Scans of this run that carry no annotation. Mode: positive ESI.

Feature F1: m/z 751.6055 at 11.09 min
strong (>30%): 227.1980 751.6054
medium (5-30%): 228.1985 283.2621 309.2763 310.2805
weak (<5%): 113.1271 133.0790 311.2757 749.6420

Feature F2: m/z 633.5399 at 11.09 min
strong (>30%): 283.2595 284.2592 323.2516 633.5385
medium (5-30%): 283.2946 309.2828 324.2596 325.1940 365.1301 612.4079 630.0856 630.4565 631.4844 631.5213

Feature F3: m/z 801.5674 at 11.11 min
strong (>30%): 117.0869 157.1186 175.1291 233.1725 267.1716 438.2845 679.4589 795.5460
medium (5-30%): 227.1974 291.2161 409.2633 447.2924 737.5046 797.6461

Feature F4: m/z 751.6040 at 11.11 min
strong (>30%): 227.1965 751.6051
medium (5-30%): 175.1314 228.2012 283.2547 310.2803 311.2871
weak (<5%): 139.1088 177.1113 309.2792 339.2827 341.2998 749.5891 749.6374

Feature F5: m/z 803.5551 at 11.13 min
strong (>30%): 157.1183 467.3033 737.4965 801.6118 803.5546
medium (5-30%): 117.0838 233.1712 307.2604 447.2909 493.3822 496.3159 505.3275 563.3764 795.5469

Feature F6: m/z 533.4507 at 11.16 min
strong (>30%): 533.4483
medium (5-30%): 333.2665 333.3032 531.3889
weak (<5%): 133.0959 162.9944 184.9781 219.1014 221.1949 245.1383 282.2808 325.1996 334.2699 337.0954

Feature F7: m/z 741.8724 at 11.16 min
strong (>30%): 117.0867 175.1290 233.1711 244.1609 309.2743 389.2481 447.2962 505.3313 563.3760 737.4996 739.5808
medium (5-30%): 99.0745 115.0712 157.1178

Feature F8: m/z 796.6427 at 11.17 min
strong (>30%): 175.1303 227.1965 233.1713 447.2935
medium (5-30%): 115.0712 117.0861 157.1178 228.2012 493.3868 505.3274 563.3761 679.4536 737.4908 796.6395

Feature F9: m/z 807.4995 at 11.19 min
strong (>30%): 493.3835
medium (5-30%): 337.1022 494.3883 495.3917

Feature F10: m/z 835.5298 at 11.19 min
strong (>30%): 365.1321 493.3836
medium (5-30%): 115.0700 117.0863 233.1732 309.2788 325.1927 366.1359 494.3849
weak (<5%): 234.1745

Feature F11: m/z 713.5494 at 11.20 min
strong (>30%): 713.5458
medium (5-30%): 99.0427 227.2017 283.2599 313.1883 323.2602 390.2039 605.3629 709.5794 710.4767 710.5842 711.5089 711.5602 711.6192

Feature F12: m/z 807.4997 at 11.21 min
strong (>30%): 337.1033 493.3832 494.3873
medium (5-30%): 381.2589
weak (<5%): 338.1049

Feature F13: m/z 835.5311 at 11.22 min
strong (>30%): 365.1342 493.3827 494.3881
medium (5-30%): 117.0858 233.1723 291.2177 309.2737 366.1360 495.3849
weak (<5%): 157.1158 175.1277 251.1808 447.2896

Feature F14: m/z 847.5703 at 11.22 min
strong (>30%): 337.1025 533.4532
medium (5-30%): 226.9491 280.2651 338.1073 534.4568 664.6215 682.6279 683.6370
weak (<5%): 339.1073 537.3835

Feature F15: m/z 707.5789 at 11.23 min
strong (>30%): 227.1973 365.1336 707.5771
medium (5-30%): 228.2020 311.2881 366.1365
weak (<5%): 283.2569 309.2823 310.2822 312.2939 367.1374 430.2926

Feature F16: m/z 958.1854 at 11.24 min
strong (>30%): 117.0890 157.1194 159.1315 175.1292 215.1568 270.7065 954.7041 955.7143 958.1863
medium (5-30%): 233.1726 244.1605 273.1999 291.2128 365.1313

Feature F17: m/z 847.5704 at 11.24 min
strong (>30%): 337.1024 533.4541
medium (5-30%): 280.2630 338.1041 534.4627 664.6214 682.6332
weak (<5%): 535.4547 683.6262 845.5734

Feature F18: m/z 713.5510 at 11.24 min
strong (>30%): 713.5539
medium (5-30%): 227.1976 228.1995 306.2738 365.1337 368.1519 403.2355 642.5193 709.5842 710.5866 711.5306
weak (<5%): 229.2053 309.2750 412.4139

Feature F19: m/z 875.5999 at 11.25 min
strong (>30%): 365.1329
medium (5-30%): 337.1019 366.1393 533.4507 534.4598

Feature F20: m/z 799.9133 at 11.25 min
strong (>30%): 117.0864 175.1278 233.1705 291.2136 467.3113
medium (5-30%): 157.1185 251.1809 331.2250 389.2495 525.8486 563.3779 737.4990 796.6512 797.6432

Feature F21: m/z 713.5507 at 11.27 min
strong (>30%): 713.5530
medium (5-30%): 227.2015 228.1995 351.7411 642.4993 709.5928 710.5953 711.5405
weak (<5%): 90.9742 229.2045 267.1568 283.2547 428.2086 525.3481

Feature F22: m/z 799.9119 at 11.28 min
strong (>30%): 99.0750 115.0696 117.0871 157.1158 175.1292 186.1197 233.1732 244.1602 291.2179 389.2467 447.2899 505.3379 737.4983 795.5479

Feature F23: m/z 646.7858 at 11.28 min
strong (>30%): 117.0865 175.1312 233.1726 337.1048 505.3338
medium (5-30%): 186.1177 389.2454 409.2574 445.2722 447.2892 506.3328 561.3530 563.3732 621.4226

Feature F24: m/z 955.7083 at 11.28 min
strong (>30%): 115.0699 117.0852 157.1197 159.1341 175.1294 233.1746 270.7034 273.1869 291.2177 563.3765 679.4623 737.4973 955.7155
medium (5-30%): 309.2248

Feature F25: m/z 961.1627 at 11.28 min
strong (>30%): 117.0858 157.1178 175.1278 233.1707 958.1823 958.6870 959.1866 961.1669
medium (5-30%): 215.1445 244.1632 302.2041 302.7063 621.4167 679.4632

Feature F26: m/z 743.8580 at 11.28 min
strong (>30%): 175.1276 233.1732 273.1839 309.2759
medium (5-30%): 117.0871 157.1179 389.2489 447.2902 467.3064 505.3368 533.4548 563.3683 737.4996 741.5536

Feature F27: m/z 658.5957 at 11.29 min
strong (>30%): 309.2757
medium (5-30%): 310.2771 311.2847 655.4898 655.5300 656.5137
weak (<5%): 262.1487 411.3580

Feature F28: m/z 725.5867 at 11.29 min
strong (>30%): 725.5823
medium (5-30%): 169.0721 222.1557 223.2028 227.1980 239.1420 283.2546 309.2809 351.2325 438.2941 512.3297 723.5834
weak (<5%): 99.0397 284.2764

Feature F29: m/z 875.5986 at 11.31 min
strong (>30%): 365.1323
medium (5-30%): 233.1702 337.1185 338.0999 366.1379 533.4572 559.4692 560.4729 604.4394
weak (<5%): 117.0853 175.1284 534.4541 871.6880 873.5853

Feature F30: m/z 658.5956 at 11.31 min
strong (>30%): 309.2762
medium (5-30%): 310.2792 311.2922 319.1868 373.2363
weak (<5%): 175.1433 319.2266 655.5003 656.4423

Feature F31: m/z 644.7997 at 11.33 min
strong (>30%): 115.0720 117.0884 175.1293 233.1710 291.2175 389.2489 447.2882 505.3332 563.3766 621.4136
medium (5-30%): 157.1012 157.1170 186.1196 438.2834

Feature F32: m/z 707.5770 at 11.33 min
strong (>30%): 227.1988 365.1337 707.5768
medium (5-30%): 228.2008 309.2765 310.2783 311.2917 366.1349

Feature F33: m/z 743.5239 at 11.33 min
strong (>30%): 175.1299 309.2776 563.3752
medium (5-30%): 117.0869 157.1168 186.1233 233.1724 291.2203 447.2880 621.4102 680.4670 737.5003 740.5888 741.5785

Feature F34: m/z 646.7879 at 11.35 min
strong (>30%): 117.0867 157.1185 175.1298 186.1209 233.1721 291.2152 337.1011 389.2480 445.2720 447.2877 505.3337 563.3748 621.4180
medium (5-30%): 438.2848

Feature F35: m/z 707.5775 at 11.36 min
strong (>30%): 227.1965 365.1333 707.5778
medium (5-30%): 366.1361
weak (<5%): 228.2023 309.2790 311.2905 312.2971

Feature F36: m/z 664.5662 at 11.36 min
strong (>30%): 227.1979 664.5570
medium (5-30%): 228.2008 325.1963 365.1337 661.5203 662.5151

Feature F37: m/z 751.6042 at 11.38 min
strong (>30%): 751.6044
medium (5-30%): 184.0689 227.1980 309.2802 310.2805 311.2918
weak (<5%): 158.9623 197.1258 228.1968 283.1733 334.2191 505.3424 570.5263 748.5752

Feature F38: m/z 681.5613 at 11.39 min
strong (>30%): 337.1009 365.1335
medium (5-30%): 338.1063 366.1371 681.5612

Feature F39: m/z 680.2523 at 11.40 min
strong (>30%): 337.1025 365.1333
medium (5-30%): 283.2622 284.2650 338.1057 366.1379

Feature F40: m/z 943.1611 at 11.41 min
strong (>30%): 87.0391 115.0717 133.0824 157.1184 175.1312 215.1579 226.9451 229.1372 233.1721 279.1732 939.6749 940.6877 941.1888 943.1622

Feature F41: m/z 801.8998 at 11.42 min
strong (>30%): 115.0720 117.0873 157.1183 175.1308 233.1724 273.1899 505.3362 621.4160 737.5021 795.5355 799.5814
medium (5-30%): 215.1563 409.2659 563.3745

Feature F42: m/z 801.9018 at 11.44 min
strong (>30%): 117.0875 157.1196 175.1296 215.1451 233.1740 244.1617 273.1822 409.2644 447.2952 506.3432 563.3770 621.4202 679.4671 795.5429

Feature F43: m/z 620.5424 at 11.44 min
strong (>30%): 227.1986
medium (5-30%): 228.2015 319.1853
weak (<5%): 312.1989 617.5241

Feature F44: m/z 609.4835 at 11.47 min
strong (>30%): 327.2248 609.4774
medium (5-30%): 267.1520 328.2268 607.3964 607.4797 607.5261
weak (<5%): 337.1066 606.4708 606.5289

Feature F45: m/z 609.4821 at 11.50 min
strong (>30%): 327.2254
medium (5-30%): 158.9591 328.2307 606.5128 607.4800 607.5141 609.4816
weak (<5%): 267.1565 323.2579

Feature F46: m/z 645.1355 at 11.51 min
strong (>30%): 117.0873 157.1185 175.1299 186.1200 215.1429 233.1715 273.1841 291.2140 389.2487 438.2855 447.2913 505.3351 563.3765 621.4174

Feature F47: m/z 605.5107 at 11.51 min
strong (>30%): 323.2518 605.5103
medium (5-30%): 319.1856 320.1906 324.2577 327.2253 365.1342
weak (<5%): 305.1663 321.2347 323.1941 366.1411 367.1383 603.4088 603.4586

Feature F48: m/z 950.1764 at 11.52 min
strong (>30%): 117.0863 157.1167 175.1312 233.1738 291.2115 605.5089
medium (5-30%): 115.0731 407.2989 558.4122 737.5060 795.5467 946.1420 947.1794 948.6568

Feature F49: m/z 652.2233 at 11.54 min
strong (>30%): 337.1031
medium (5-30%): 338.1066 648.4422 648.7734 649.1089

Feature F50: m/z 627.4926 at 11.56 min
strong (>30%): 345.2365 625.4997 627.4931
medium (5-30%): 317.1707 327.2245 328.2362 346.2393
weak (<5%): 325.2011

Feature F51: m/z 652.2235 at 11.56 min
strong (>30%): 337.1033
medium (5-30%): 338.1068 648.4402 648.7728 649.1154

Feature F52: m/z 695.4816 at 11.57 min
strong (>30%): 345.2358 627.4888 628.4956
medium (5-30%): 137.1053 191.1756 327.2327 346.2421 411.2769 525.3349 629.4982 692.4620 693.5385 693.5837 695.4778

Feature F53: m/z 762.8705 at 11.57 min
strong (>30%): 175.1303 184.0690 233.1712 291.2126 621.4146 627.4941 628.4979
medium (5-30%): 99.0745 186.1223 215.1602 447.2968 505.3275 629.4967 760.5843

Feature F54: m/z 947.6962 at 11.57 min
strong (>30%): 175.1334 605.5104 606.5139 944.1791
medium (5-30%): 115.0718 117.0860 206.1380 233.1754 291.2160 309.2785 407.2902 944.6619 945.6713 946.1475

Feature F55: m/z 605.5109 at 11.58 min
strong (>30%): 323.2528 605.5111
medium (5-30%): 324.2576
weak (<5%): 325.2566 327.2268 365.1348

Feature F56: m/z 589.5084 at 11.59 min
strong (>30%): 587.4998
medium (5-30%): 283.2602 305.2452 589.5012
weak (<5%): 284.2559 586.4817

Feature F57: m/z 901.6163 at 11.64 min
strong (>30%): 337.1006 365.1291
medium (5-30%): 115.0705 309.2796 338.1061 438.7816 557.4124 587.4999 588.4955 897.6940 898.6744 899.7370
weak (<5%): 203.1696 625.4885

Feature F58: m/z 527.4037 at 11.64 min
strong (>30%): 245.1478 327.2234
medium (5-30%): 135.1129 160.1201 161.1335 177.2076 201.1801 227.1965 246.1535 265.2448 299.1865 328.2335 508.4190 527.4020

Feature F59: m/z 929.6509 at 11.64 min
strong (>30%): 365.1339
medium (5-30%): 337.1018 366.1364 367.1430 445.2304 587.4929 926.6220 927.1130 927.6490
weak (<5%): 87.0379 557.4121 925.6502 927.7272

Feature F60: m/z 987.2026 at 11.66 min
strong (>30%): 115.0695 117.0878 159.1358 175.1290 215.1393 291.2135 389.2528 984.7139 984.7433 985.2289 987.2048
medium (5-30%): 331.2245 357.7903 616.4631

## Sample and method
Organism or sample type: Homo sapiens
Acquired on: maXis
Study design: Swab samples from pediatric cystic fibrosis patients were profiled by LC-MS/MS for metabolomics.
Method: maXis LC-MS/MS
Clinical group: pediatric cystic fibrosis
Dataset: Pediatric CF samples
Tags: Cystic fibrosis, pediatric
MassIVE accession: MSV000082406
